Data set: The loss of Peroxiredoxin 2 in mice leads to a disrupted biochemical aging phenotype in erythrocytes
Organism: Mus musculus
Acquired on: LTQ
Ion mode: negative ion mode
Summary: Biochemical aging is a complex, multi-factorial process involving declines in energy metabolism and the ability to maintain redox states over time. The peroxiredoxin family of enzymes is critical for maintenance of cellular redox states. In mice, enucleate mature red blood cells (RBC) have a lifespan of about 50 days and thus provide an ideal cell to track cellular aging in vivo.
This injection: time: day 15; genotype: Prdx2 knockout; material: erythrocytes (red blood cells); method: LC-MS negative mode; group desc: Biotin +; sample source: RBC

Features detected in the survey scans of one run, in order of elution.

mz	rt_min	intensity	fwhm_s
315.0	6.54	2.6e3	7
303.2	6.54	2.5e3	6
288.2	6.54	1.9e3	8
418.1	6.54	1.9e3	3
497.4	6.54	1.6e3	3
289.1	6.54	1.5e3	4
347.3	6.54	1.5e3	2
518.6	6.54	1.4e3	1
355.1	6.55	1.9e3	2
314.7	6.56	2.3e3	4
323.2	6.56	1.4e3	5
441.0	6.57	1.9e3	3
374.6	6.57	1.8e3	6
457.8	6.57	1.6e3	3
386.7	6.57	1.5e3	3
422.4	6.57	1.4e3	2
607.5	6.57	1.4e3	6
398.7	6.58	2.3e3	4
399.7	6.58	2.1e3	3
343.3	6.58	1.5e3	5
508.7	6.58	1.4e3	2
237.1	6.59	2.2e3	13
325.2	6.59	1.7e3	6
315.5	6.60	2.9e3	2
413.3	6.61	1.9e3	5
294.7	6.61	1.6e3	3
313.2	6.62	1.3e3	5
354.7	6.62	1.6e3	6
498.7	6.63	1.5e3	5
331.2	6.64	1.5e3	7
363.1	6.65	2.0e3	6
390.4	6.65	1.4e3	1
328.9	6.65	3.3e3	16
288.1	6.66	2.7e3	7
258.4	6.66	2.7e3	11
479.9	6.66	1.4e3	4
400.6	6.67	2.3e3	6
372.2	6.68	2.4e3	6
313.5	6.68	1.9e3	8
476.7	6.68	1.6e3	3
276.3	6.68	1.4e3	4
350.4	6.68	2.8e3	5
275.1	6.68	1.8e3	6
236.1	6.68	1.4e3	7
432.8	6.68	1.3e3	3
315.6	6.69	2.0e3	5
314.7	6.69	2.0e3	5
327.2	6.70	2.0e3	4
296.5	6.70	1.7e3	11
268.2	6.71	1.6e3	6
480.9	6.71	1.4e3	4
244.4	6.72	3.7e3	6
329.8	6.73	2.2e3	5
332.7	6.75	1.5e3	11
266.6	6.77	2.1e3	5
373.4	6.77	1.7e3	3
330.4	6.77	1.6e3	3
328.3	6.78	1.6e3	4
261.1	6.78	1.6e3	5
268.6	6.79	1.5e3	5
316.8	6.80	4.7e3	3
438.0	6.80	1.6e3	2
326.7	6.81	1.8e3	6
410.7	6.83	1.7e3	4
294.7	6.86	1.9e3	2
314.2	6.86	1.6e3	17
268.3	6.86	1.4e3	3
338.6	6.86	1.4e3	11
272.6	6.89	1.6e3	3
236.5	6.89	1.5e3	5
224.1	6.90	2.0e3	10
263.1	6.90	1.6e3	3
330.3	6.91	1.9e3	6
327.3	6.91	1.6e3	2
245.3	6.93	1.3e3	4
261.0	6.96	1.5e3	7
295.0	6.98	2.4e3	6
350.5	6.98	1.5e3	13
310.8	6.99	1.5e3	4
288.1	7.02	2.0e3	7
275.0	7.02	1.8e3	6
272.7	7.02	1.7e3	4
316.4	7.04	2.6e3	7
302.1	7.04	1.4e3	4
372.1	7.05	1.9e3	2
315.2	7.05	1.5e3	6
330.7	7.06	2.0e3	11
252.3	7.08	2.2e3	4
222.2	7.09	2.3e3	6
294.5	7.12	1.4e3	3
252.5	7.13	1.9e3	9
287.6	7.16	1.8e3	7
302.0	7.19	1.4e3	5
266.6	7.21	1.5e3	13
476.7	7.23	1.5e3	3
298.9	7.29	1.4e3	3
302.3	7.29	1.7e3	5
272.9	7.35	1.7e3	6
301.1	7.40	2.1e3	17
328.1	7.44	1.4e3	4
